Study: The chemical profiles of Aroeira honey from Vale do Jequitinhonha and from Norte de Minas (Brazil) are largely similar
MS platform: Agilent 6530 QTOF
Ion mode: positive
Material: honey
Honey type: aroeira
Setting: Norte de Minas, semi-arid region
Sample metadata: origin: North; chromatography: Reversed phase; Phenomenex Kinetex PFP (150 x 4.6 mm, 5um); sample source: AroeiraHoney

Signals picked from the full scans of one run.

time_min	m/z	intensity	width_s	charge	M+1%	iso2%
9.67	230.082	2.2e3	10	-	-	-
9.68	293.102	3.4e3	5	-	-	-
9.68	122.068	3.3e3	6	-	-	-
9.68	425.186	1.7e3	4	-	-	-
9.68	413.075	2.1e3	8	-	-	-
9.68	276.181	1.9e3	5	-	-	-
9.68	158.096	1.8e3	6	-	-	-
9.68	153.136	1.3e3	7	-	-	-
9.68	400.210	1.1e3	5	-	-	-
9.68	216.979	1.1e3	14	-	-	-
9.68	239.080	1.1e3	6	-	-	-
9.69	334.224	3.3e3	5	-	-	-
9.69	216.065	2.9e3	24	-	-	-
9.69	166.086	2.2e3	5	-	-	-
9.69	332.128	1.6e3	8	-	-	-
9.69	261.128	1.2e3	17	-	-	-
9.69	217.106	1.1e3	6	-	-	-
9.70	195.064	4.4e3	5	-	-	-
9.70	334.221	3.8e3	5	-	-	-
9.70	367.128	3.1e3	6	1	35	-
9.70	171.093	1.9e3	4	-	-	-
9.70	389.177	1.3e3	6	-	-	-
9.70	273.183	1.3e3	11	-	-	-
9.70	126.091	1.1e3	4	-	-	-
9.70	152.982	1.1e3	37	-	-	-
9.71	333.149	2.5e3	10	1	33	-
9.71	388.135	1.6e3	13	-	-	-
9.71	285.121	1.4e3	19	-	-	-
9.71	138.966	1.2e3	7	-	-	-
9.71	350.257	1.1e3	4	-	-	-
9.72	315.105	3.2e3	4	-	-	-
9.72	181.076	3.1e3	4	-	-	-
9.72	347.084	2.3e3	23	-	-	-
9.72	201.123	1.2e3	16	-	-	-
9.72	393.210	1.1e3	4	-	-	-
9.73	263.118	2.7e3	5	-	-	-
9.73	158.061	1.3e3	4	-	-	-
9.73	289.124	1.3e3	17	-	-	-
9.73	175.086	1.1e3	4	-	-	-
9.74	149.059	2.9e3	9	-	-	-
9.74	332.132	1.7e3	19	-	-	-
9.74	314.102	1.2e3	5	-	-	-
9.74	429.169	1.2e3	4	-	-	-
9.74	211.087	1.1e3	11	-	-	-
9.74	123.044	1.8e3	5	-	-	-
9.74	205.017	1.4e3	5	-	-	-
9.74	123.115	1.4e3	10	-	-	-
9.75	458.145	2.3e3	5	1	29	-
9.75	363.197	1.4e3	3	-	-	-
9.75	477.185	1.3e3	5	-	-	-
9.75	254.080	1.1e3	7	-	-	-
9.76	353.109	2.8e3	9	-	-	-
9.76	315.153	1.2e3	6	-	-	-
9.76	144.043	1.2e3	10	-	-	-
9.76	273.094	1.1e3	8	-	-	-
9.77	349.138	3.9e3	8	1	25	-
9.77	345.151	2.7e3	4	-	-	-
9.77	371.123	1.9e3	7	-	-	-
9.77	265.026	1.6e3	18	-	-	-
9.78	533.217	2.3e3	4	-	-	-
9.78	364.175	1.5e3	7	-	-	-
9.78	299.139	1.3e3	8	-	-	-
9.78	120.953	1.1e3	11	-	-	-
9.79	123.098	2.2e3	54	-	-	-
9.79	261.127	1.7e3	5	-	-	-
9.79	253.105	4.2e3	4	1	20	-
9.79	211.132	1.7e3	7	-	-	-
9.79	230.079	1.4e3	4	-	-	-
9.79	443.147	1.2e3	5	-	-	-
9.79	111.086	1.2e3	14	-	-	-
9.80	514.160	2.2e3	7	-	-	-
9.80	399.125	1.5e3	9	-	-	-
9.80	171.054	1.5e3	5	-	-	-
9.80	279.159	1.4e3	34	-	-	-
9.81	409.184	2.9e3	2	1	27	-
9.81	297.124	1.7e3	8	-	-	-
9.81	419.096	1.3e3	8	-	-	-
9.81	127.072	1.2e3	13	-	-	-
9.82	447.176	3.6e3	27	-	-	-
9.82	225.103	3.5e3	3	-	-	-
9.82	432.280	2.1e3	4	-	-	-
9.82	360.169	2.0e3	7	-	-	-
9.82	433.140	1.5e3	3	-	-	-
9.82	297.119	1.3e3	6	-	-	-
9.83	293.101	3.9e3	4	-	-	-
9.83	415.253	2.9e3	3	-	-	-
9.83	167.070	2.2e3	9	-	-	-
9.83	346.150	1.7e3	8	-	-	-
9.83	247.028	1.4e3	3	-	-	-
9.83	215.128	1.3e3	9	-	-	-
9.84	303.138	2.1e3	8	-	-	-
9.84	294.105	1.7e3	3	-	-	-
9.84	366.144	1.2e3	4	-	-	-
9.85	267.063	1.6e3	18	-	-	-
9.85	395.159	1.5e3	5	-	-	-
9.85	201.122	1.1e3	5	-	-	-
9.85	376.102	1.9e3	7	-	-	-
9.85	109.065	1.6e3	13	-	-	-
9.85	258.112	1.3e3	7	-	-	-
9.85	109.077	1.1e3	6	-	-	-
9.86	241.942	2.3e3	105	-	-	-
9.86	381.143	2.1e3	20	-	-	-
9.86	500.145	1.8e3	10	-	-	-
9.86	225.101	1.2e3	3	-	-	-
9.87	325.132	1.6e3	4	-	-	-
9.87	158.096	1.1e3	10	-	-	-
9.88	255.114	1.3e3	6	-	-	-
9.88	184.111	1.1e3	2	-	-	-
9.89	130.064	4.2e3	19	-	-	-
9.89	273.123	3.6e3	4	1	26	-
9.89	425.171	2.4e3	6	1	38	-
9.89	227.117	2.3e3	3	-	-	-
9.89	128.069	2.2e3	3	-	-	-
9.89	244.941	2.0e3	18	-	-	-
9.89	361.114	1.2e3	7	-	-	-
9.90	240.101	2.4e3	5	-	-	-
9.90	323.108	1.4e3	5	-	-	-
9.90	463.171	1.1e3	8	-	-	-
9.90	373.179	1.1e3	3	-	-	-
9.91	451.213	1.8e3	4	-	-	-
9.92	265.022	1.4e3	5	-	-	-
9.92	227.125	1.2e3	5	-	-	-
9.92	139.075	1.2e3	6	-	-	-
9.93	145.100	1.9e3	5	-	-	-
9.93	348.104	1.8e3	6	-	-	-
9.93	398.168	1.1e3	4	-	-	-
9.94	131.085	4.6e3	5	-	-	-
9.94	174.054	4.3e3	4	-	-	-
9.94	128.949	2.6e3	4	-	-	-
9.94	142.122	2.3e3	6	-	-	-
9.94	307.112	1.8e3	7	-	-	-
9.94	105.069	1.6e3	6	-	-	-
9.94	308.108	1.2e3	11	-	-	-
9.94	271.090	1.2e3	5	-	-	-
9.94	261.123	1.2e3	6	-	-	-
9.94	393.149	1.1e3	6	-	-	-
9.95	121.099	2.3e3	7	-	-	-
9.95	251.087	1.4e3	5	-	-	-
9.95	119.085	1.2e3	7	-	-	-
9.95	217.104	1.1e3	5	-	-	-
9.95	247.061	1.1e3	5	-	-	-
9.95	149.095	5.3e3	5	-	-	-
9.95	191.105	3.9e3	3	1	23	-
9.95	167.105	2.2e3	5	-	-	-
9.95	163.112	1.9e3	10	-	-	-
9.95	153.054	1.7e3	6	-	-	-
9.95	116.930	1.4e3	52	-	-	-
9.96	297.097	2.0e3	4	-	-	-
9.96	210.117	1.8e3	5	-	-	-
9.96	123.080	1.6e3	11	-	-	-
9.97	269.127	4.8e3	4	1	17	-
9.97	304.174	3.7e3	4	-	-	-
9.97	107.085	2.3e3	4	-	-	-
9.97	338.123	1.7e3	6	-	-	-
9.97	428.225	1.6e3	6	-	-	-
9.98	315.139	2.4e3	5	-	-	-
9.98	428.135	2.1e3	5	-	-	-
9.98	465.190	1.3e3	5	-	-	-
9.98	352.210	1.1e3	3	-	-	-
9.98	288.123	1.1e3	10	-	-	-
9.99	360.105	3.7e3	3	-	-	-
9.99	378.116	2.0e3	5	-	-	-
9.99	170.117	1.2e3	5	-	-	-
10.00	427.222	4.7e3	7	-	-	-
10.00	518.164	1.8e3	12	-	-	-
10.00	135.080	1.4e3	16	-	-	-
10.00	125.096	1.1e3	8	-	-	-
10.00	353.111	1.1e3	4	-	-	-
10.01	367.072	2.0e3	7	-	-	-
10.01	296.145	2.0e3	5	-	-	-
10.01	110.068	1.3e3	10	-	-	-
10.01	391.156	1.1e3	6	-	-	-
10.01	100.930	2.0e3	77	-	-	-
10.01	385.154	1.2e3	5	-	-	-
10.01	111.091	1.1e3	3	-	-	-
10.02	399.156	2.9e3	5	-	-	-
10.02	220.133	1.7e3	5	-	-	-
10.02	289.161	1.4e3	10	-	-	-
10.02	285.118	1.2e3	6	-	-	-
10.02	158.095	1.1e3	4	-	-	-
10.03	159.067	3.8e3	4	-	-	-
10.03	330.133	3.8e3	4	-	-	-
10.03	297.123	2.6e3	3	-	-	-
10.03	160.074	1.8e3	5	-	-	-
10.03	425.167	1.2e3	8	-	-	-
10.04	309.123	4.1e3	4	1	33	-
10.04	384.156	4.0e3	5	-	-	-
10.04	323.111	1.6e3	4	-	-	-
10.04	307.143	1.6e3	7	-	-	-
10.04	266.136	1.1e3	4	-	-	-
10.05	152.984	1.1e3	8	-	-	-
10.06	439.151	1.9e3	5	1	39	-
10.06	427.151	1.4e3	3	-	-	-
10.06	299.138	1.2e3	13	-	-	-
10.07	126.967	1.3e3	16	-	-	-
10.08	461.190	2.4e3	6	-	-	-
10.08	490.168	2.1e3	4	-	-	-
10.08	333.149	2.1e3	18	-	-	-
10.08	367.126	1.6e3	3	-	-	-
10.08	247.025	1.4e3	6	-	-	-
10.08	261.054	1.3e3	4	-	-	-
10.09	155.032	2.7e3	4	-	-	-
10.09	353.110	2.6e3	9	-	-	-
10.09	151.110	2.3e3	5	-	-	-
10.09	151.075	1.5e3	5	-	-	-
10.09	211.093	1.4e3	3	-	-	-
10.09	167.067	1.4e3	7	-	-	-
10.09	307.049	1.2e3	4	-	-	-
10.09	147.043	1.1e3	10	-	-	-
10.10	179.069	4.2e3	4	1	19	-
10.10	127.038	3.4e3	8	-	-	-
10.10	363.198	2.1e3	5	-	-	-
10.10	579.235	1.5e3	6	-	-	-
10.10	123.115	1.5e3	6	-	-	-
10.10	457.209	1.4e3	2	-	-	-
10.10	145.051	1.4e3	6	-	-	-
10.10	303.142	1.4e3	4	-	-	-
10.11	255.108	3.0e3	5	-	-	-
10.11	355.171	2.2e3	4	-	-	-
10.11	448.179	1.4e3	12	-	-	-
10.11	233.075	1.4e3	3	-	-	-
10.11	256.109	1.2e3	4	-	-	-
10.11	365.104	1.2e3	11	-	-	-
10.12	109.027	1.7e3	10	-	-	-
10.12	457.162	1.4e3	5	-	-	-
10.12	343.132	1.2e3	6	-	-	-
10.12	175.085	4.9e3	4	-	-	-
10.12	194.080	3.8e3	4	-	-	-
10.12	431.180	3.0e3	5	1	46	-
10.12	133.062	1.8e3	5	-	-	-
10.12	423.087	1.5e3	4	-	-	-
10.12	231.076	1.4e3	5	-	-	-
10.12	176.069	1.2e3	12	-	-	-
10.13	383.098	3.2e3	4	-	-	-
10.13	150.090	2.8e3	4	-	-	-
10.13	206.081	2.5e3	4	-	-	-
10.13	136.075	2.1e3	4	-	-	-
10.13	132.043	2.0e3	5	-	-	-
10.13	146.059	1.9e3	11	-	-	-
10.13	411.155	1.5e3	11	-	-	-
10.13	259.150	1.5e3	11	-	-	-
10.13	145.048	1.4e3	4	-	-	-
10.13	167.033	1.1e3	12	-	-	-
10.14	300.124	3.0e3	4	-	-	-
10.14	265.023	1.2e3	12	-	-	-
10.14	425.170	1.2e3	5	-	-	-
10.14	377.084	1.2e3	3	-	-	-
10.14	232.026	1.1e3	4	-	-	-
10.15	333.185	2.3e3	7	-	-	-
10.15	349.101	2.1e3	10	-	-	-
10.15	360.164	1.9e3	5	-	-	-
10.15	238.044	1.2e3	2	-	-	-
10.15	361.166	1.2e3	4	-	-	-
10.16	148.074	2.7e3	5	-	-	-
10.16	368.081	1.1e3	7	-	-	-
10.17	459.279	2.3e3	4	-	-	-
10.17	476.306	2.0e3	4	-	-	-
10.17	348.104	1.8e3	12	-	-	-
10.17	138.054	1.5e3	5	-	-	-
10.17	216.978	1.3e3	14	-	-	-
10.17	110.060	2.7e3	6	-	-	-
10.17	257.127	1.6e3	3	-	-	-
10.17	103.053	1.3e3	10	-	-	-
10.17	350.173	1.3e3	5	-	-	-
10.17	287.136	1.2e3	10	-	-	-
10.17	205.017	1.1e3	4	-	-	-
10.18	308.111	1.5e3	13	-	-	-
10.19	381.143	4.0e3	14	-	-	-
10.19	124.075	1.4e3	7	-	-	-
10.19	159.082	1.1e3	4	-	-	-
10.20	227.109	3.1e3	7	-	-	-
10.20	152.105	1.8e3	5	-	-	-
10.20	134.095	1.7e3	6	-	-	-
10.20	335.101	1.7e3	3	-	-	-
10.20	159.011	1.4e3	6	-	-	-
10.20	134.891	1.2e3	14	-	-	-
10.21	134.059	2.5e3	5	-	-	-
10.21	100.956	2.2e3	13	-	-	-
10.21	414.167	1.8e3	4	-	-	-
10.21	309.160	1.6e3	5	-	-	-
10.22	455.180	2.7e3	5	1	32	-
10.22	448.174	1.2e3	5	-	-	-
10.22	209.153	1.1e3	5	-	-	-
10.23	315.081	2.1e3	3	-	-	-
10.23	495.243	1.7e3	3	-	-	-
10.23	353.151	1.4e3	9	-	-	-
10.23	249.143	1.3e3	3	-	-	-
10.23	127.072	1.3e3	15	-	-	-
10.23	201.121	1.3e3	19	-	-	-
10.23	441.296	1.2e3	10	-	-	-
10.24	372.170	2.0e3	7	-	-	-
10.24	274.106	1.8e3	4	-	-	-
10.24	363.109	1.1e3	8	-	-	-
10.26	181.085	2.6e3	3	-	-	-
10.26	335.097	1.9e3	7	-	-	-
10.26	114.091	1.3e3	24	-	-	-
10.26	223.093	1.3e3	6	-	-	-
10.26	111.009	1.1e3	12	-	-	-
10.27	367.066	1.7e3	21	-	-	-
10.27	221.115	1.3e3	3	-	-	-
10.27	241.098	1.2e3	4	-	-	-
10.28	198.078	2.4e3	4	-	-	-
10.28	297.096	2.3e3	8	-	-	-
10.28	197.068	1.8e3	6	-	-	-
10.28	201.125	1.3e3	3	-	-	-
10.28	170.995	1.2e3	10	-	-	-
10.28	165.089	1.2e3	8	-	-	-
10.28	112.955	1.8e3	12	-	-	-
10.28	439.183	1.4e3	14	-	-	-
10.28	265.026	1.1e3	5	-	-	-
10.29	159.066	4.2e3	5	-	-	-
10.29	261.117	1.8e3	7	-	-	-
10.29	323.137	1.7e3	6	-	-	-
10.29	305.153	1.2e3	20	-	-	-
10.29	313.171	1.1e3	7	-	-	-
10.30	240.942	2.6e3	112	-	-	-
10.30	309.101	2.3e3	4	-	-	-
10.30	475.205	2.0e3	4	-	-	-
10.30	165.053	1.8e3	6	-	-	-
10.30	160.076	1.5e3	5	-	-	-
10.30	353.061	1.1e3	5	-	-	-
10.30	153.054	1.1e3	8	-	-	-
10.30	162.113	1.1e3	4	-	-	-
10.31	189.126	3.9e3	4	1	22	-
10.31	128.949	2.4e3	86	-	-	-
10.31	147.114	1.9e3	4	-	-	-
10.31	161.131	1.9e3	5	-	-	-
10.31	137.095	1.6e3	7	-	-	-
10.31	135.116	1.6e3	7	-	-	-
10.31	135.079	1.4e3	10	-	-	-
10.31	425.166	1.3e3	6	-	-	-
10.32	349.095	3.0e3	5	1	24	-
10.32	165.126	2.8e3	5	-	-	-
10.32	123.097	2.7e3	17	-	-	-
10.32	152.982	1.2e3	6	-	-	-
10.32	293.127	1.1e3	7	-	-	-
10.32	376.138	1.1e3	3	-	-	-
10.33	119.084	3.4e3	5	-	-	-
10.33	134.059	2.3e3	7	-	-	-
10.33	152.068	1.8e3	6	-	-	-
10.33	416.249	1.8e3	4	-	-	-
10.33	411.154	1.6e3	15	-	-	-
10.33	356.178	1.5e3	4	-	-	-
10.33	107.047	1.1e3	5	-	-	-
10.33	399.219	1.1e3	5	-	-	-
10.33	315.154	2.7e3	5	-	-	-
10.33	400.212	1.4e3	4	-	-	-
10.33	137.963	1.3e3	12	-	-	-
10.33	497.192	1.2e3	5	-	-	-
10.33	371.316	1.2e3	13	-	-	-
10.33	327.134	1.1e3	7	-	-	-
10.34	329.170	2.7e3	21	1	30	-
10.34	118.918	2.7e3	53	-	-	-
10.34	303.145	1.5e3	18	-	-	-
10.34	273.184	1.4e3	5	-	-	-
10.34	261.043	1.1e3	6	-	-	-
10.34	179.069	1.1e3	11	-	-	-
10.35	226.096	3.9e3	4	-	-	-
10.35	297.239	2.9e3	4	-	-	-
10.35	149.058	1.9e3	13	-	-	-
10.35	215.125	1.1e3	22	-	-	-
10.36	445.164	1.3e3	6	1	46	-
10.36	186.146	1.3e3	47	-	-	-
10.36	943.994	1.2e3	25	-	-	-
10.37	367.127	3.5e3	4	-	-	-
10.37	155.070	1.8e3	4	-	-	-
10.37	136.111	1.6e3	14	-	-	-
10.37	263.088	1.5e3	7	-	-	-
10.37	309.121	1.2e3	3	-	-	-
10.37	170.993	1.2e3	5	-	-	-
10.38	413.171	1.5e3	7	-	-	-
10.38	304.190	1.2e3	4	-	-	-
10.38	435.183	1.1e3	4	-	-	-
10.39	337.125	1.5e3	5	-	-	-
10.39	265.098	1.1e3	8	-	-	-
10.39	315.135	3.6e3	4	-	-	-
10.39	251.117	1.7e3	4	-	-	-
10.39	241.104	1.5e3	5	-	-	-
10.39	110.070	1.3e3	6	-	-	-
10.39	427.151	1.2e3	7	-	-	-
10.39	147.078	1.2e3	8	-	-	-
10.40	365.114	1.2e3	10	-	-	-
10.40	105.033	1.1e3	5	-	-	-
10.41	119.084	3.1e3	4	-	-	-
10.41	351.097	2.9e3	10	-	-	-
10.41	116.930	1.4e3	17	-	-	-
10.42	348.107	4.3e3	6	-	-	-
10.42	120.080	3.9e3	6	-	-	-
10.42	165.126	2.3e3	5	-	-	-
10.42	248.134	1.6e3	6	-	-	-
10.42	147.115	1.3e3	7	-	-	-
10.42	279.161	1.2e3	4	-	-	-
10.42	166.085	1.1e3	3	-	-	-
10.43	149.095	5.4e3	5	-	-	-
10.43	123.080	5.0e3	5	-	-	-
10.43	121.099	3.5e3	6	-	-	-
10.43	189.125	3.1e3	6	-	-	-
10.43	309.099	2.4e3	4	-	-	-
10.43	426.145	1.9e3	5	-	-	-
10.43	482.145	1.8e3	3	-	-	-
